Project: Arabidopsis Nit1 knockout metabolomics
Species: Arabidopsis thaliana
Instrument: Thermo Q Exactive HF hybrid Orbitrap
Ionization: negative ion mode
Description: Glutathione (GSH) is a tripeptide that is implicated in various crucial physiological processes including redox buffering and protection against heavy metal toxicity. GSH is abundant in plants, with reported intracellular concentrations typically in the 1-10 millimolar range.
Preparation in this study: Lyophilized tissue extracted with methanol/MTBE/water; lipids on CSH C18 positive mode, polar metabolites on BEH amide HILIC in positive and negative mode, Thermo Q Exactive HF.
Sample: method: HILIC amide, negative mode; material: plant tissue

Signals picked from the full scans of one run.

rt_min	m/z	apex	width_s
7.62	222.983	3.5e5	4
7.62	182.043	2.8e5	3
7.62	177.022	2.8e5	4
7.62	174.967	2.8e5	5
7.62	332.982	2.7e5	7
7.62	311.000	2.6e5	3
7.62	293.124	2.6e5	3
7.62	217.033	3.7e6	4
7.62	343.125	3.3e6	5
7.62	297.119	2.1e6	5
7.62	309.113	1.4e6	6
7.62	182.990	1.4e6	6
7.62	243.012	1.0e6	5
7.62	390.054	6.1e5	6
7.62	125.023	6.1e5	4
7.62	231.048	5.8e5	4
7.62	178.048	3.3e5	3
7.62	201.001	3.3e5	8
7.63	73.028	5.6e5	5
7.63	223.028	4.0e5	5
7.64	131.034	2.9e6	4
7.64	114.055	5.8e5	5
7.64	83.013	4.6e5	7
7.64	361.067	3.2e5	5
7.65	168.033	2.2e6	4
7.65	422.026	1.6e6	5
7.65	133.066	1.5e6	4
7.65	326.110	9.1e5	4
7.65	294.120	8.3e5	4
7.65	173.045	8.2e5	5
7.65	304.068	6.2e5	6
7.65	344.128	4.6e5	4
7.65	142.050	6.5e5	4
7.65	277.054	3.4e5	4
7.65	179.099	3.1e5	5
7.65	301.060	2.8e5	2
7.66	285.083	4.2e6	3
7.66	221.049	3.2e6	3
7.66	323.135	3.2e6	4
7.66	188.056	2.9e6	5
7.66	129.018	2.6e6	4
7.66	87.007	2.5e6	4
7.66	160.061	1.2e6	4
7.66	146.045	1.1e6	4
7.66	193.071	1.0e6	4
7.66	447.172	9.7e5	3
7.66	158.045	9.3e5	4
7.66	145.013	9.0e5	5
7.66	113.034	8.9e5	3
7.66	313.130	8.3e5	3
7.66	174.016	8.2e5	3
7.66	144.029	7.4e5	3
7.66	238.036	6.8e5	3
7.66	293.099	5.9e5	3
7.66	177.076	5.3e5	5
7.66	219.051	5.1e5	4
7.66	376.038	4.2e5	4
7.66	204.087	2.9e5	3
7.66	216.051	2.8e5	3
7.67	215.032	2.6e6	3
7.67	338.110	1.7e6	3
7.67	195.033	1.7e6	3
7.67	193.035	1.6e6	3
7.67	239.059	1.5e6	6
7.67	72.992	1.5e6	3
7.67	295.067	1.4e6	3
7.67	120.995	8.7e5	5
7.67	122.024	8.1e5	3
7.67	325.078	8.1e5	2
7.67	194.049	5.9e5	3
7.67	341.073	5.8e5	3
7.67	167.020	5.5e5	5
7.67	360.114	5.4e5	4
7.67	132.029	4.6e5	4
7.67	133.006	4.4e5	8
7.67	403.146	4.4e5	4
7.67	260.003	4.0e5	2
7.67	126.019	3.6e5	3
7.67	510.192	2.8e5	4
7.67	185.021	3.6e6	3
7.67	253.056	1.2e6	3
7.67	159.029	4.6e5	3
7.67	365.086	3.2e5	2
7.68	191.019	3.7e6	3
7.68	315.094	3.4e6	3
7.68	234.023	2.6e6	3
7.68	177.040	2.4e6	4
7.68	133.050	2.2e6	5
7.68	245.043	2.0e6	2
7.68	283.067	1.3e6	2
7.68	299.098	1.3e6	6
7.68	373.135	1.2e6	2
7.68	389.130	1.0e6	3
7.68	189.996	7.5e5	3
7.68	321.081	6.4e5	4
7.68	247.040	5.6e5	2
7.68	255.072	5.4e5	2
7.68	165.040	4.7e5	7
7.68	239.077	4.4e5	2
7.68	117.018	4.1e5	4
7.68	395.096	3.9e5	2
7.68	371.119	3.5e5	2
7.68	368.120	2.5e5	3
7.69	146.965	2.0e6	2
7.69	162.040	1.8e6	2
7.69	233.080	7.5e5	2
7.69	253.093	5.0e5	3
7.69	254.015	4.4e5	2
7.69	316.088	3.5e5	3
7.69	351.156	3.4e5	7
7.70	91.002	1.9e6	6
7.70	302.073	1.7e6	2
7.70	132.986	1.2e6	6
7.70	133.019	1.1e6	3
7.70	467.167	8.6e5	3
7.70	309.047	8.2e5	2
7.70	217.991	1.5e6	6
7.70	267.055	1.2e6	6
7.70	133.007	8.3e5	4
7.70	133.040	7.9e5	2
7.70	289.018	7.5e5	7
7.70	403.052	3.8e5	2
7.71	133.008	8.5e5	3
7.71	382.101	6.8e5	2
7.72	132.066	9.8e5	4
7.74	89.023	2.3e6	7
7.74	309.119	1.1e6	6
7.74	133.041	8.8e5	11
7.74	61.987	4.2e6	2
7.74	154.998	6.2e5	4
7.74	260.024	5.3e5	2
7.74	215.019	4.2e5	4
7.74	203.067	3.6e5	2
7.74	133.023	2.6e5	3
7.74	112.987	2.5e5	3
7.75	91.002	2.0e6	6
7.76	103.002	5.0e5	3
7.77	134.017	3.9e6	2
7.78	159.040	2.7e5	2
7.79	119.034	3.5e6	4
7.79	205.035	3.1e6	4
7.79	103.002	6.5e5	3
7.79	349.089	4.5e5	1
7.79	380.084	3.4e5	2
7.80	88.039	1.2e6	2
7.80	133.020	6.4e5	3
7.81	252.055	2.7e5	2
7.82	135.029	2.0e6	3
7.82	132.985	7.1e5	7
7.82	287.034	6.0e5	2
7.82	261.073	4.5e5	2
7.83	162.022	4.6e5	3
7.83	360.115	3.6e5	4
7.83	297.119	3.1e5	4
7.83	314.088	2.6e5	2
7.84	343.125	4.9e5	4
7.85	105.018	4.9e5	10
7.85	193.035	3.3e5	3
7.85	254.067	2.9e5	2
7.86	119.034	9.7e5	5
7.86	133.049	9.2e5	2
7.86	105.018	4.6e5	1
7.87	175.060	2.2e6	4
7.87	173.008	7.8e5	2
7.88	174.040	1.9e6	4
7.88	237.091	4.7e5	3
7.88	353.099	3.4e5	2
7.88	506.152	2.8e5	3
7.89	337.078	6.8e5	3
7.89	115.039	2.8e5	4
7.90	281.088	3.8e5	2
7.90	245.114	3.7e5	3
7.91	133.016	8.8e5	3
7.91	337.045	2.8e5	3
7.91	201.051	5.0e5	2
7.91	155.045	3.2e5	2
7.94	159.077	1.1e6	3
7.94	144.029	6.2e5	4
7.95	89.023	1.2e6	2
7.95	133.040	1.0e6	3
7.95	133.007	6.7e5	13
7.96	130.050	4.2e6	3
7.96	88.039	2.2e6	1
7.96	252.055	1.2e6	3
7.96	246.008	2.7e5	2
7.96	360.115	2.6e5	4
7.97	163.060	2.9e6	3
7.97	179.001	2.7e6	9
7.97	174.040	2.1e6	3
7.97	91.002	2.0e6	12
7.97	89.023	1.9e6	4
7.97	128.034	1.9e6	17
7.97	193.071	1.3e6	4
7.97	146.965	1.2e6	6
7.97	294.045	9.9e5	7
7.97	91.058	8.5e5	4
7.97	254.015	3.4e5	4
7.97	359.120	3.4e5	4
7.97	205.071	3.1e5	4
7.97	374.094	3.0e5	4
7.97	221.066	3.0e5	3
7.98	88.039	3.8e6	2
7.98	207.051	3.7e6	4
7.98	287.052	2.4e6	3
7.98	89.023	2.2e6	2
7.98	188.056	1.3e6	4
7.98	101.023	9.6e5	5
7.98	111.019	8.4e5	3
7.98	72.992	6.6e5	4
7.98	117.018	5.4e5	5
7.98	227.997	4.2e5	2
7.98	215.115	3.1e5	2
7.98	131.159	2.9e5	3
7.98	85.028	2.7e5	3
7.98	158.045	2.6e5	3
7.99	129.018	8.7e5	10
7.99	277.054	3.6e5	7
7.99	75.007	3.2e5	7
7.99	417.079	1.6e6	3
7.99	419.141	1.5e6	4
7.99	245.030	8.1e5	5
7.99	237.043	8.1e5	4
7.99	366.068	8.0e5	2
7.99	345.104	4.7e5	4
7.99	449.151	4.3e5	8
7.99	375.115	3.9e5	4
7.99	308.992	3.8e5	3
7.99	385.045	3.8e5	3
7.99	167.045	3.0e5	3
7.99	159.029	2.9e5	5
7.99	303.989	2.6e5	2
8.00	160.061	9.4e5	2
8.00	367.106	3.0e5	4
8.01	131.045	4.2e5	2
8.01	174.051	3.8e5	2
8.02	128.034	1.8e6	7
8.04	493.178	7.9e5	2
8.04	110.984	3.9e5	3
8.05	329.109	3.0e6	3
8.05	283.104	2.3e6	3
8.05	346.099	2.1e6	3
8.05	159.077	6.8e5	3
8.05	341.091	4.6e5	3
8.05	348.087	4.4e5	2
8.05	251.077	4.1e5	3
8.06	91.002	2.0e6	7
8.06	213.078	3.0e5	7
8.06	78.958	9.1e5	1
8.06	183.974	3.0e5	2
8.07	395.096	1.6e6	4
8.07	302.073	1.2e6	3
8.07	239.077	1.1e6	3
8.08	351.070	1.6e6	3
8.08	318.094	2.6e5	2
8.09	310.057	1.4e6	3
8.09	101.023	9.0e5	2
8.10	134.017	2.2e6	3
8.10	266.067	3.4e5	3
8.11	78.958	2.3e6	3
8.11	222.978	2.1e6	5
8.11	74.023	6.3e5	2
8.11	356.953	5.1e5	4
8.11	190.951	4.5e5	5
8.11	99.008	3.5e5	5
8.11	278.034	3.5e5	2
8.11	234.044	3.1e5	4
8.12	233.078	4.4e5	3
8.13	250.039	1.6e6	4
8.13	133.040	1.2e6	2
8.13	278.052	8.0e5	4
8.13	244.960	7.8e5	5
8.13	193.035	5.7e5	4
8.13	375.115	5.2e5	4
8.13	210.910	5.1e5	6
8.13	133.021	5.0e5	3
8.13	195.962	4.7e5	7
8.13	252.026	4.2e5	4
8.13	88.987	3.9e5	4
8.13	285.086	3.9e5	2
8.13	249.062	3.2e5	4
8.13	133.003	2.9e5	4
8.13	375.060	2.6e5	3
8.13	295.104	2.7e6	3
8.13	225.004	1.4e6	7
8.13	133.007	1.1e6	3
8.13	132.984	1.0e6	4
8.13	163.024	8.7e5	4
8.13	239.059	8.5e5	4
8.13	419.141	7.5e5	3
8.13	230.043	7.4e5	3
8.13	174.040	7.0e5	4
8.13	259.091	6.5e5	3
8.13	133.018	6.4e5	4
8.13	269.070	6.3e5	4
8.13	389.130	6.3e5	4
8.13	265.039	5.7e5	4
8.13	204.087	5.5e5	3
8.13	291.048	5.0e5	4
8.13	407.096	4.8e5	3
8.13	271.010	4.5e5	3
8.13	419.047	4.4e5	6
8.13	351.130	4.1e5	2
8.13	248.023	3.9e5	4
8.13	186.038	3.8e5	6
8.13	345.104	3.8e5	3
8.13	193.071	3.6e5	4
8.13	507.113	3.5e5	2
8.13	189.003	3.2e5	3
8.13	261.025	2.6e5	4
8.13	247.046	2.6e5	4
8.13	175.060	2.6e5	4
8.13	254.015	2.5e5	3
8.14	202.035	2.1e6	4
8.14	320.054	1.5e6	2
8.14	132.986	1.1e6	3
8.14	347.039	1.0e6	4
8.14	72.992	8.1e5	3
8.14	103.002	7.7e5	4
8.14	255.000	6.9e5	5
8.14	72.008	4.7e5	3
8.14	307.061	4.1e5	3
8.14	85.028	3.6e5	3
8.14	253.039	3.6e5	4
8.14	267.055	3.3e5	3
8.14	177.040	3.2e5	5
8.14	289.020	3.2e5	3
8.14	277.033	2.8e5	4
8.14	184.024	2.7e5	4
8.14	342.036	2.7e5	2
8.15	160.024	3.0e6	2
8.15	128.034	2.0e6	3
8.15	129.018	1.8e6	4
8.15	370.099	1.6e6	2
8.15	160.061	1.5e6	2
8.15	321.059	1.4e6	3
8.15	188.056	1.3e6	4
8.15	215.023	1.2e6	2
8.15	272.018	8.2e5	2
8.15	275.041	7.5e5	4
8.15	395.119	6.4e5	3
8.15	326.073	6.2e5	2
8.15	304.034	6.1e5	2
8.15	204.051	5.6e5	2
8.15	203.103	5.1e5	3
8.15	133.005	5.1e5	4
8.15	340.089	4.8e5	2
8.15	237.062	3.0e5	4
8.15	301.020	2.8e5	4
8.15	291.036	2.8e5	4
8.15	133.023	2.7e5	4
8.16	243.062	1.2e6	6
8.16	133.042	9.4e5	2
8.16	319.031	5.7e5	5
8.16	568.084	3.8e5	2
8.16	345.017	3.0e5	2
8.16	101.023	2.3e6	4
8.16	205.035	8.8e5	2
8.16	286.057	6.6e5	2
8.18	138.970	3.5e6	2
8.18	91.002	1.9e6	3
8.18	94.980	5.9e5	2
8.20	265.057	4.0e5	3
8.20	110.984	1.8e6	3
8.20	217.991	4.2e5	5
8.21	245.030	8.0e5	3
8.22	132.066	3.3e6	3
8.22	231.098	1.5e6	3
8.23	166.017	2.0e6	2
8.23	128.034	2.0e6	7
8.23	237.007	5.7e5	7
8.23	375.091	3.9e5	5
8.23	160.061	2.5e6	4
8.23	312.095	2.1e6	5
8.23	344.040	5.7e5	3
8.23	204.051	4.9e5	3
8.23	224.077	4.8e5	5
8.23	159.077	3.1e5	3
8.24	256.083	5.5e5	3
8.25	300.073	6.6e5	3
8.25	232.046	3.3e5	3
8.25	122.024	2.6e5	4
8.26	188.056	2.3e6	4
8.26	271.069	4.5e5	3
8.26	146.965	1.1e6	3
8.26	220.046	6.8e5	2
8.26	232.931	6.0e5	11
8.26	111.008	3.2e5	3
8.26	242.052	3.0e5	3
8.26	339.093	2.9e5	3
8.26	96.968	2.8e5	3
8.27	74.023	4.0e6	3
8.27	255.054	3.9e6	3
8.27	207.051	3.3e6	3
8.27	163.060	2.6e6	3
8.27	71.012	2.1e6	4
8.27	290.088	1.6e6	3
8.27	175.024	1.2e6	4
8.27	174.040	1.2e6	3
8.27	321.083	1.1e6	7
8.27	402.089	1.0e6	2
